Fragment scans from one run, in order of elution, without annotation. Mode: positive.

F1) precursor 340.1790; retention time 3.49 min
86.100;0.461 | 89.061;0.485 | 91.057;0.509 | 110.074;0.891 | 121.083;0.479 | 129.105;1.000 | 133.087;0.509 | 136.079;0.588 | 159.119;0.521 | 164.071;0.685 | 166.084;0.643 | 195.084;0.545

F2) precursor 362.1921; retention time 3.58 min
86.099;0.690 | 87.103;0.464 | 110.074;0.438 | 120.083;1.000 | 129.104;0.566 | 133.087;0.404 | 170.062;0.328 | 177.113;0.340 | 362.193;0.366

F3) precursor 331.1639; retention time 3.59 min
86.101;0.057 | 120.084;0.069 | 147.044;0.155 | 167.085;0.063 | 205.074;0.053 | 209.095;0.106 | 218.072;0.061 | 219.081;0.095 | 220.088;0.053 | 223.077;1.000 | 224.080;0.179 | 237.094;0.190 | 238.095;0.073 | 247.076;0.075 | 251.071;0.784 | 252.076;0.071 | 331.163;0.420

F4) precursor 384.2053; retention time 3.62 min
89.060;0.153 | 129.103;0.124 | 133.087;0.383 | 136.077;0.063 | 144.078;0.068 | 166.082;0.061 | 175.101;0.060 | 177.113;0.142 | 243.120;0.070 | 381.693;0.057 | 384.204;1.000

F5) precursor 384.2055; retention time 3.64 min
89.063;0.253 | 103.040;0.092 | 120.082;0.227 | 129.103;0.102 | 133.086;0.189 | 134.098;0.110 | 144.082;0.098 | 177.110;0.117 | 359.148;0.086 | 384.204;1.000

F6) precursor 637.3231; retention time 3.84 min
129.102;0.012 | 271.147;0.012 | 343.167;0.339 | 344.174;1.000 | 345.177;0.207 | 346.181;0.025 | 468.253;0.029 | 469.258;0.187 | 470.261;0.068 | 471.262;0.013 | 512.239;0.148 | 513.244;0.041 | 637.323;0.454

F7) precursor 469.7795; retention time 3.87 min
72.082;0.044 | 73.031;0.046 | 89.061;0.377 | 102.070;0.046 | 110.074;0.116 | 124.080;0.079 | 133.087;0.656 | 134.093;0.046 | 144.079;0.165 | 156.079;0.125 | 177.112;0.304 | 221.140;0.141 | 271.147;0.048 | 285.162;0.065 | 343.165;0.109 | 344.172;1.000 | 345.176;0.293 | 468.252;0.113

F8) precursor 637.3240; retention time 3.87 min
86.098;0.020 | 120.077;0.015 | 129.104;0.014 | 171.115;0.014 | 219.150;0.013 | 229.156;0.016 | 271.146;0.013 | 279.136;0.039 | 343.167;0.384 | 344.174;1.000 | 345.178;0.228 | 346.176;0.029 | 468.249;0.025 | 469.258;0.205 | 470.262;0.070 | 512.241;0.119 | 513.245;0.037 | 637.324;0.392

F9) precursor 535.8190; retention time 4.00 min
87.049;0.057 | 89.061;0.728 | 117.093;0.100 | 120.082;0.065 | 124.081;0.101 | 129.102;0.150 | 133.087;1.000 | 136.076;0.188 | 144.078;0.317 | 146.094;0.062 | 166.091;0.184 | 168.109;0.068 | 177.113;0.595 | 188.104;0.097 | 189.044;0.058 | 196.066;0.059 | 221.141;0.153 | 309.193;0.075

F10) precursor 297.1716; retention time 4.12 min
110.063;0.135 | 124.078;0.122 | 126.093;0.234 | 136.078;0.360 | 138.091;0.104 | 162.091;0.097 | 164.071;0.341 | 166.087;0.115 | 211.124;0.348 | 212.132;0.314 | 225.139;0.199 | 269.129;0.209 | 270.135;0.259 | 271.147;0.137 | 283.143;0.184 | 284.152;0.178 | 285.160;1.000 | 286.160;0.273

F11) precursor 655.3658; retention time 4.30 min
70.066;0.036 | 86.097;0.035 | 101.071;0.042 | 129.104;0.048 | 136.077;0.062 | 291.173;0.036 | 329.148;0.039 | 361.142;0.038 | 466.162;0.040 | 466.233;1.000 | 467.238;0.303 | 468.241;0.055 | 498.261;0.100 | 528.214;0.048 | 591.325;0.169 | 592.323;0.057 | 623.346;0.209 | 624.347;0.092

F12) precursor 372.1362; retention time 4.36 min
86.098;0.041 | 148.075;0.679 | 166.086;0.054 | 188.070;0.041 | 220.042;1.000 | 221.044;0.064 | 222.042;0.120 | 313.153;0.094 | 345.063;0.350 | 345.127;0.130 | 360.082;0.050 | 372.137;0.546

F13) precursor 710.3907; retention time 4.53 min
86.095;0.076 | 126.092;0.065 | 129.104;0.187 | 158.098;0.059 | 293.133;0.093 | 459.226;0.077 | 460.224;0.092 | 470.264;0.123 | 583.353;0.077 | 585.305;0.467 | 586.312;0.142 | 595.355;0.373 | 596.352;0.127 | 597.350;0.081 | 708.300;0.063 | 708.372;0.202 | 708.417;0.227 | 710.390;1.000

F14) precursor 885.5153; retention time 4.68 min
129.104;0.035 | 343.164;0.043 | 344.166;0.031 | 420.134;0.031 | 466.234;0.070 | 468.255;0.033 | 591.318;0.199 | 592.322;0.062 | 593.336;0.018 | 633.328;0.023 | 635.361;0.025 | 636.341;0.019 | 759.420;0.032 | 760.430;0.140 | 761.428;0.045 | 762.436;0.020 | 883.498;0.197 | 885.512;1.000

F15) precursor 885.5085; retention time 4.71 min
129.104;0.028 | 343.165;0.077 | 344.175;0.034 | 468.246;0.069 | 469.252;0.015 | 591.316;0.029 | 593.340;0.035 | 594.332;0.021 | 634.330;0.017 | 635.337;0.017 | 642.403;0.014 | 758.407;0.019 | 759.420;0.027 | 760.427;0.161 | 761.431;0.079 | 762.428;0.022 | 883.490;0.180 | 885.511;1.000

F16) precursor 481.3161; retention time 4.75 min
83.087;0.069 | 126.092;0.085 | 140.106;0.061 | 180.102;0.156 | 182.083;0.350 | 187.150;0.051 | 273.124;0.082 | 285.122;0.074 | 286.133;0.051 | 301.151;0.134 | 329.151;0.135 | 345.147;0.277 | 346.153;0.302 | 359.163;0.202 | 361.177;1.000 | 426.239;0.191 | 442.117;0.045 | 468.249;0.044

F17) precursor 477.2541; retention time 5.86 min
395.228;0.221 | 396.227;0.085 | 413.233;0.219 | 414.240;0.058 | 431.247;0.653 | 432.252;0.131 | 433.244;0.073 | 449.258;1.000 | 450.259;0.174 | 451.274;0.053 | 467.268;0.126 | 469.275;0.056

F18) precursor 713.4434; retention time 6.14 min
713.346;0.014 | 713.444;1.000

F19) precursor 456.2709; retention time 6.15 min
89.062;0.056 | 133.088;0.070 | 147.080;0.061 | 191.107;0.033 | 199.094;0.034 | 233.068;0.023 | 243.123;0.026 | 261.132;0.065 | 305.159;0.056 | 349.184;0.055 | 393.209;0.049 | 407.207;0.035 | 421.220;0.051 | 437.236;0.037 | 438.240;0.032 | 451.230;0.035 | 453.258;0.064 | 456.270;1.000

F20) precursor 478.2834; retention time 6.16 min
89.061;0.083 | 133.088;0.071 | 144.079;0.042 | 147.080;0.029 | 177.115;0.059 | 191.108;0.018 | 217.103;0.025 | 261.133;0.021 | 305.158;0.042 | 349.181;0.044 | 393.207;0.049 | 421.224;0.028 | 437.231;0.052 | 451.228;0.030 | 465.248;0.019 | 475.279;0.038 | 476.276;0.036 | 478.282;1.000

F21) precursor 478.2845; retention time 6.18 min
89.062;0.117 | 133.088;0.108 | 147.080;0.058 | 177.113;0.052 | 243.122;0.026 | 261.131;0.027 | 305.156;0.038 | 337.278;0.030 | 349.184;0.045 | 377.196;0.028 | 393.214;0.048 | 407.204;0.038 | 437.237;0.073 | 451.231;0.058 | 465.249;0.027 | 475.272;0.038 | 475.776;0.041 | 478.282;1.000

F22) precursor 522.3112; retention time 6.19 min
89.062;0.062 | 133.087;0.086 | 144.078;0.032 | 147.081;0.020 | 166.091;0.029 | 177.113;0.034 | 184.077;0.018 | 305.158;0.019 | 349.185;0.027 | 393.210;0.025 | 437.235;0.051 | 451.234;0.026 | 481.262;0.065 | 482.271;0.019 | 495.253;0.027 | 519.302;0.044 | 519.802;0.026 | 522.309;1.000

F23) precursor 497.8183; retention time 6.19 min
89.062;0.758 | 133.088;1.000 | 144.079;0.291 | 147.081;0.567 | 177.113;0.374 | 191.108;0.291 | 199.094;0.209 | 259.206;0.237 | 305.159;0.247 | 313.273;0.299 | 349.184;0.420 | 393.211;0.332 | 407.207;0.182 | 437.237;0.685 | 481.265;0.615 | 482.268;0.224 | 495.259;0.471 | 496.258;0.252

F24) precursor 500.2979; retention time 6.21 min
89.062;0.105 | 124.081;0.025 | 133.088;0.124 | 144.079;0.032 | 147.084;0.061 | 177.116;0.025 | 305.158;0.036 | 313.276;0.063 | 331.172;0.025 | 349.186;0.042 | 393.212;0.058 | 437.238;0.057 | 451.233;0.033 | 465.245;0.025 | 481.263;0.051 | 495.254;0.045 | 497.793;0.033 | 500.296;1.000

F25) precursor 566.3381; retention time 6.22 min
89.061;0.033 | 133.087;0.080 | 144.078;0.021 | 147.082;0.015 | 166.090;0.016 | 177.113;0.034 | 221.140;0.024 | 294.204;0.110 | 295.210;0.035 | 316.185;0.018 | 349.184;0.024 | 407.205;0.017 | 437.234;0.028 | 481.263;0.034 | 525.285;0.048 | 539.287;0.018 | 563.326;0.024 | 566.335;1.000

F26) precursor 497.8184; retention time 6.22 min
89.062;1.000 | 133.087;0.542 | 144.075;0.172 | 147.081;0.591 | 149.099;0.149 | 161.097;0.219 | 173.097;0.292 | 177.113;0.259 | 305.157;0.370 | 313.272;0.415 | 323.256;0.141 | 435.220;0.144 | 437.234;0.466 | 451.239;0.174 | 457.239;0.208 | 481.264;0.395 | 495.256;0.489 | 496.273;0.151

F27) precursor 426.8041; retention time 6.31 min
90.056;0.506 | 223.139;0.159 | 241.150;0.139 | 252.268;0.095 | 259.161;0.160 | 266.180;0.526 | 267.183;0.111 | 272.223;0.125 | 284.191;1.000 | 285.194;0.200 | 302.202;0.714 | 310.170;0.631 | 311.173;0.124 | 320.216;0.179 | 328.181;0.884 | 329.185;0.157 | 346.191;0.178 | 399.216;0.136

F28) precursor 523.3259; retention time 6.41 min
84.082;0.022 | 184.075;0.023 | 199.095;0.018 | 263.162;0.022 | 287.142;0.024 | 316.188;0.020 | 349.268;0.123 | 350.268;0.020 | 523.324;1.000

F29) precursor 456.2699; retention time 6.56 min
89.062;0.025 | 121.066;0.080 | 133.088;0.065 | 147.081;0.017 | 155.070;0.015 | 165.092;0.029 | 177.113;0.030 | 233.191;0.043 | 287.146;0.024 | 331.171;0.026 | 363.182;0.017 | 407.207;0.050 | 408.206;0.020 | 451.229;0.045 | 453.261;0.092 | 453.761;0.064 | 454.260;0.027 | 456.270;1.000

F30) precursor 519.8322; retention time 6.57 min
89.062;0.680 | 121.066;0.766 | 124.084;0.218 | 133.087;0.936 | 144.079;0.303 | 147.081;0.305 | 165.093;0.455 | 166.092;0.197 | 177.114;0.530 | 184.074;0.439 | 221.140;0.205 | 233.192;1.000 | 277.217;0.459 | 363.177;0.236 | 407.205;0.505 | 408.204;0.197 | 451.231;0.489 | 495.258;0.280

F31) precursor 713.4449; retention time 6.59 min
713.445;1.000

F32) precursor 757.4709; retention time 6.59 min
754.519;0.005 | 757.471;1.000

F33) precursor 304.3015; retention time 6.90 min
80.051;0.225 | 304.301;1.000

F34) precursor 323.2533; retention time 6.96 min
93.073;0.029 | 100.022;0.028 | 101.018;0.046 | 113.018;0.180 | 114.025;0.091 | 127.035;0.247 | 323.253;1.000

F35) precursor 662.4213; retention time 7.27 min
232.914;0.054 | 537.355;0.068 | 659.384;0.045 | 660.351;0.072 | 662.427;1.000

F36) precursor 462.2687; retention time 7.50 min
83.088;0.028 | 128.956;0.027 | 165.091;0.029 | 208.043;0.430 | 209.047;0.136 | 210.041;0.049 | 444.258;0.647 | 445.262;0.304 | 446.264;0.068 | 462.266;1.000

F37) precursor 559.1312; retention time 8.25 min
223.068;0.172 | 224.064;0.070 | 225.047;0.052 | 227.041;0.063 | 286.014;0.089 | 299.068;0.061 | 301.057;0.055 | 301.213;0.283 | 302.216;0.095 | 355.072;0.090 | 357.069;0.128 | 557.386;0.051 | 559.130;1.000

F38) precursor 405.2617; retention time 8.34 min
321.214;0.040 | 339.223;0.111 | 340.225;0.042 | 357.229;0.048 | 405.263;1.000

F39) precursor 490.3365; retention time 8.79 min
184.891;0.013 | 208.043;0.116 | 209.052;0.018 | 210.040;0.011 | 472.249;0.011 | 472.325;1.000 | 473.328;0.352 | 474.328;0.103 | 475.333;0.028 | 490.335;0.031

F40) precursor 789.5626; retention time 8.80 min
124.085;0.008 | 133.087;0.021 | 184.077;0.030 | 233.182;0.008 | 265.161;0.007 | 357.282;0.014 | 358.289;0.008 | 397.272;0.021 | 398.279;0.011 | 415.285;0.040 | 416.277;0.007 | 421.230;0.008 | 637.370;0.007 | 708.975;0.009 | 787.552;0.015 | 789.565;1.000

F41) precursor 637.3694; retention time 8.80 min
329.242;0.038 | 438.346;0.037 | 634.150;0.541 | 635.149;1.000 | 635.506;0.040 | 637.370;0.977

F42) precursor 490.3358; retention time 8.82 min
208.042;0.148 | 209.049;0.025 | 264.105;0.014 | 472.325;1.000 | 473.327;0.335 | 474.324;0.087 | 475.331;0.010 | 490.333;0.047

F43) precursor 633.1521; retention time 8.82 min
167.057;0.029 | 223.067;0.095 | 224.069;0.034 | 225.054;0.032 | 281.052;0.041 | 282.050;0.034 | 287.008;0.040 | 299.063;0.061 | 300.070;0.039 | 301.062;0.083 | 341.026;0.028 | 355.070;0.106 | 356.072;0.109 | 357.069;0.175 | 358.070;0.067 | 359.036;0.030 | 373.095;0.028 | 633.150;1.000

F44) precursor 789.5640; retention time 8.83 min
131.071;0.015 | 144.078;0.022 | 166.090;0.017 | 177.116;0.030 | 184.074;0.081 | 346.723;0.018 | 357.278;0.022 | 358.282;0.026 | 397.274;0.029 | 415.284;0.037 | 502.264;0.016 | 789.561;1.000

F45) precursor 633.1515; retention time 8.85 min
223.067;0.075 | 225.050;0.071 | 227.045;0.047 | 266.998;0.036 | 281.051;0.036 | 282.046;0.035 | 285.010;0.052 | 287.015;0.034 | 299.068;0.044 | 300.066;0.037 | 301.060;0.035 | 355.073;0.081 | 356.071;0.096 | 357.069;0.160 | 361.031;0.039 | 633.150;1.000

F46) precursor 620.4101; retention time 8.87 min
269.939;0.044 | 289.948;0.049 | 291.942;0.040 | 331.955;0.094 | 351.963;0.075 | 353.956;0.044 | 393.972;0.166 | 395.970;0.040 | 413.978;0.138 | 415.975;0.138 | 455.987;0.182 | 457.987;0.052 | 475.996;0.223 | 477.991;0.388 | 540.007;1.000 | 541.009;0.106 | 558.017;0.288 | 620.410;0.150

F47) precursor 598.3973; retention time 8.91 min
95.092;0.064 | 184.891;0.071 | 316.201;0.117 | 318.218;0.085 | 595.433;0.166 | 598.400;1.000

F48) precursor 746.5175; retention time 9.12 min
188.106;0.025 | 466.301;0.043 | 746.519;1.000

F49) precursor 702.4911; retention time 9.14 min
184.075;0.177 | 184.890;0.020 | 702.493;1.000

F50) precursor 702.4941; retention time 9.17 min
184.076;0.450 | 184.891;0.041 | 702.494;1.000

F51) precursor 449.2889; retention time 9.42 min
184.890;0.114 | 449.288;1.000

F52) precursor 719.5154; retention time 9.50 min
184.073;0.025 | 252.270;0.029 | 264.270;0.080 | 265.276;0.025 | 306.280;0.082 | 313.277;0.019 | 402.749;0.019 | 414.301;0.022 | 603.429;0.038 | 717.501;0.018 | 719.508;1.000

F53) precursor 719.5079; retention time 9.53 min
184.071;0.030 | 196.867;0.027 | 264.268;0.069 | 306.279;0.076 | 307.281;0.026 | 414.306;0.069 | 581.457;0.031 | 587.551;0.023 | 603.444;0.026 | 625.419;0.023 | 683.374;0.024 | 719.507;1.000

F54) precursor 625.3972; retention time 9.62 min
289.944;0.013 | 331.954;0.020 | 351.961;0.014 | 393.972;0.036 | 413.977;0.021 | 415.978;0.020 | 455.988;0.031 | 475.995;0.029 | 477.990;0.048 | 540.007;0.117 | 541.011;0.027 | 558.019;0.039 | 559.021;0.011 | 622.029;1.000 | 623.032;0.246 | 625.397;0.045

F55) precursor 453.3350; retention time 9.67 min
184.893;0.077 | 187.038;1.000 | 188.041;0.154 | 450.290;0.316

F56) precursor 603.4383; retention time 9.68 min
116.995;0.050 | 174.065;0.058 | 252.877;0.062 | 267.134;0.265 | 324.205;1.000 | 325.208;0.172 | 601.422;0.296 | 603.438;0.751

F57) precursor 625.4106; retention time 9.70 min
289.945;0.011 | 331.955;0.017 | 351.960;0.012 | 393.971;0.027 | 413.975;0.017 | 415.972;0.020 | 455.989;0.029 | 475.994;0.030 | 477.992;0.042 | 478.994;0.010 | 540.007;0.131 | 541.012;0.025 | 558.019;0.036 | 622.029;1.000 | 623.031;0.266

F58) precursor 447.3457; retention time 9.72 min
80.949;0.080 | 184.890;0.055 | 337.162;0.058 | 445.339;0.047 | 447.347;1.000

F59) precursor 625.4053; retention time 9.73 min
289.943;0.010 | 331.954;0.021 | 351.961;0.011 | 393.971;0.024 | 413.979;0.018 | 415.977;0.018 | 455.989;0.025 | 475.995;0.027 | 477.992;0.042 | 540.005;0.135 | 541.010;0.030 | 558.018;0.045 | 622.029;1.000 | 623.032;0.253 | 625.397;0.039

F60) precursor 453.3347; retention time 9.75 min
184.889;0.036 | 187.039;1.000 | 188.042;0.104 | 205.045;0.028 | 450.290;0.236 | 451.294;0.052 | 453.335;0.116

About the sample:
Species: Homo sapiens
MS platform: maXis
Study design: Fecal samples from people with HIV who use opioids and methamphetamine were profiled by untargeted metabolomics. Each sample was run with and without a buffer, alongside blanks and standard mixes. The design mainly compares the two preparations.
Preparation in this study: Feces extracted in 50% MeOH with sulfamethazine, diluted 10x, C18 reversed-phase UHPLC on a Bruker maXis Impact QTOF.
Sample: extract: 50% methanol; clinical group: HIV infection with opioid and methamphetamine addiction; method: C18 RP-UHPLC, Bruker maXis Impact; treatment: with buffer; material: feces
Dataset: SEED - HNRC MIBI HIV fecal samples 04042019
